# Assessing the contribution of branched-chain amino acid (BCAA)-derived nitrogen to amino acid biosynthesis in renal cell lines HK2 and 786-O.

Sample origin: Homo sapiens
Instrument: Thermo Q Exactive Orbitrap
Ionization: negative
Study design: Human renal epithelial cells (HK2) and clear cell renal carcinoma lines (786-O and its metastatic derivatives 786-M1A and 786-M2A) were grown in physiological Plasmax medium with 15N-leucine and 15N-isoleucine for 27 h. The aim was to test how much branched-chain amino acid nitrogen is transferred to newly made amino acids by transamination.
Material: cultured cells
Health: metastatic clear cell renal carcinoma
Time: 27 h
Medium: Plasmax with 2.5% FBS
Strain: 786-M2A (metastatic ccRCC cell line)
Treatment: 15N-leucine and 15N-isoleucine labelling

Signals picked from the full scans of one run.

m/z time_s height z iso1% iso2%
289.062 633 1.3e5 - - -
197.056 633 9.3e4 - - -
306.090 634 7.9e5 - - -
475.110 634 7.1e5 - - -
476.108 634 4.7e5 - - -
147.053 634 2.2e5 - - -
203.000 634 1.7e5 - - -
153.532 634 7.9e4 - - -
91.996 634 6.0e4 - - -
306.015 635 3.8e5 - - -
135.045 635 3.4e5 - - -
184.001 635 2.2e5 - - -
497.092 637 4.0e5 - - -
331.045 637 3.4e5 - - -
330.053 637 2.0e5 - - -
202.003 638 6.6e5 - - -
231.061 638 4.8e5 - - -
293.098 638 3.7e5 - - -
98.024 638 3.5e5 - - -
183.970 638 3.4e5 - - -
332.042 638 1.9e5 - - -
317.073 638 1.7e5 - - -
86.024 638 9.4e4 - - -
488.161 638 8.1e4 - - -
147.037 639 5.6e5 - - -
145.998 639 4.3e5 - - -
146.096 639 3.5e5 - - -
208.019 639 3.0e5 - - -
96.009 639 2.6e5 - - -
128.030 639 2.2e5 - - -
100.040 639 2.0e5 - - -
357.133 639 1.8e5 - - -
121.029 640 8.7e5 - - -
125.900 640 5.5e5 - - -
267.071 640 5.3e5 - - -
146.034 640 5.0e5 - - -
204.050 640 4.7e5 - - -
234.978 640 2.9e5 - - -
338.059 640 2.8e5 - - -
149.053 640 2.3e5 - - -
246.967 640 2.2e5 - - -
261.028 640 1.8e5 - - -
236.976 640 1.4e5 - - -
379.977 640 1.3e5 - - -
337.062 642 4.9e5 - - -
294.095 642 2.2e5 - - -
116.079 642 1.4e5 - - -
146.075 642 1.3e5 - - -
205.047 642 7.5e4 - - -
214.070 642 6.3e4 - - -
192.022 642 5.5e4 - - -
521.131 643 6.0e5 1 34 -
361.101 643 3.3e5 - - -
215.960 643 1.9e5 - - -
562.034 643 1.2e5 - - -
78.957 643 5.9e4 - - -
138.019 644 6.8e5 - - -
383.083 644 5.8e5 - - -
245.970 644 5.5e5 - - -
261.072 644 4.3e5 - - -
243.061 644 1.8e5 - - -
506.096 644 1.1e5 - - -
244.118 644 9.4e4 - - -
102.066 644 7.9e4 - - -
302.098 644 5.6e4 - - -
129.038 646 8.3e5 - - -
146.028 646 5.3e5 - - -
121.040 646 5.1e5 - - -
225.098 646 3.2e5 - - -
684.083 646 2.1e5 1 44 -
405.064 646 1.8e5 - - -
543.113 646 1.7e5 - - -
207.102 646 1.5e5 - - -
201.981 646 1.5e5 - - -
451.085 646 1.4e5 - - -
384.079 646 1.4e5 - - -
359.044 646 1.3e5 - - -
353.027 646 8.8e4 - - -
227.128 646 8.2e4 - - -
236.030 647 5.9e5 - - -
321.007 647 2.5e5 1 31 -
429.103 647 1.9e5 - - -
98.967 647 1.3e5 - - -
398.985 647 1.2e5 - - -
552.118 647 1.2e5 1 54 -
574.099 647 1.1e5 1 32 -
219.164 647 1.0e5 - - -
465.990 647 8.2e4 - - -
187.060 647 8.2e4 - - -
565.094 647 7.6e4 - - -
140.011 647 6.6e4 - - -
121.029 648 8.4e5 - - -
320.010 648 8.2e5 - - -
388.013 648 4.5e5 - - -
471.104 648 2.6e5 - - -
397.987 648 2.5e5 - - -
175.060 648 1.2e5 - - -
240.044 648 7.8e4 - - -
184.061 648 7.5e4 - - -
114.936 649 1.4e5 - - -
189.076 649 1.1e5 - - -
157.050 649 8.9e4 - - -
215.046 649 7.7e4 - - -
412.031 649 7.1e4 - - -
329.123 649 5.7e4 - - -
313.973 649 5.6e4 - - -
80.965 651 2.6e5 - - -
211.133 651 9.2e4 - - -
167.057 651 8.8e4 - - -
173.045 651 8.1e4 - - -
110.024 651 6.9e4 - - -
233.029 651 6.8e4 - - -
159.029 651 5.1e4 - - -
198.864 651 5.0e4 - - -
301.064 652 5.5e5 - - -
89.037 652 4.4e5 - - -
302.061 652 3.0e5 - - -
115.016 652 8.7e4 - - -
191.055 652 7.2e4 - - -
242.103 652 6.7e4 - - -
307.114 652 6.7e4 - - -
142.917 652 5.5e4 - - -
245.102 652 5.3e4 - - -
95.980 653 4.2e5 - - -
116.928 653 4.2e5 - - -
114.056 653 2.3e5 - - -
369.067 653 1.5e5 - - -
151.039 653 1.4e5 - - -
145.050 653 8.5e4 - - -
166.022 653 8.3e4 - - -
156.030 653 5.7e4 - - -
76.970 654 3.0e5 - - -
205.831 654 1.4e5 - - -
203.834 654 1.3e5 - - -
223.133 654 8.8e4 - - -
117.055 654 8.0e4 - - -
168.049 654 7.4e4 - - -
324.043 654 6.1e4 - - -
484.074 654 5.8e4 - - -
479.064 654 5.3e4 - - -
222.764 654 5.2e4 - - -
114.019 656 7.7e5 - - -
191.019 656 5.9e5 - - -
212.834 656 2.1e5 - - -
194.004 656 1.7e5 - - -
304.114 656 9.0e4 - - -
345.028 656 8.6e4 - - -
216.830 656 8.1e4 - - -
456.084 656 7.9e4 - - -
116.920 656 7.2e4 - - -
457.081 656 7.0e4 - - -
131.048 656 6.8e4 - - -
89.037 657 8.0e5 - - -
103.999 657 8.0e5 - - -
305.995 657 5.4e5 - - -
130.050 657 4.0e5 1 7 85
155.009 657 3.9e5 - - -
383.972 657 3.3e5 - - -
173.008 657 2.5e5 - - -
143.975 657 1.1e5 - - -
265.067 657 1.0e5 - - -
442.068 657 1.0e5 - - -
111.008 657 9.3e4 - - -
464.050 657 9.0e4 - - -
461.095 657 8.3e4 - - -
478.065 657 7.6e4 - - -
443.066 657 7.1e4 - - -
284.267 657 6.1e4 - - -
266.064 657 5.3e4 - - -
365.961 657 5.2e4 - - -
288.046 658 7.6e5 - - -
115.920 658 3.3e5 - - -
231.955 658 2.8e5 - - -
187.987 658 1.9e5 - - -
306.991 658 1.5e5 - - -
384.969 658 1.5e5 1 40 -
323.046 658 1.2e5 - - -
310.028 658 7.3e4 - - -
216.012 658 7.0e4 - - -
332.010 658 6.8e4 - - -
465.047 658 6.4e4 - - -
188.984 658 6.0e4 - - -
75.008 658 6.0e4 - - -
298.046 658 5.9e4 - - -
486.032 658 5.6e4 - - -
154.965 658 5.5e4 - - -
132.024 660 4.6e5 - - -
132.014 660 2.8e5 - - -
160.061 660 1.8e5 - - -
132.038 660 1.7e5 - - -
331.012 660 1.5e5 - - -
172.025 660 1.5e5 - - -
127.076 660 1.4e5 - - -
196.069 660 1.4e5 - - -
94.993 660 1.4e5 - - -
309.031 660 1.3e5 - - -
272.053 660 1.2e5 - - -
483.076 660 9.7e4 - - -
132.040 660 9.6e4 - - -
143.034 660 7.1e4 - - -
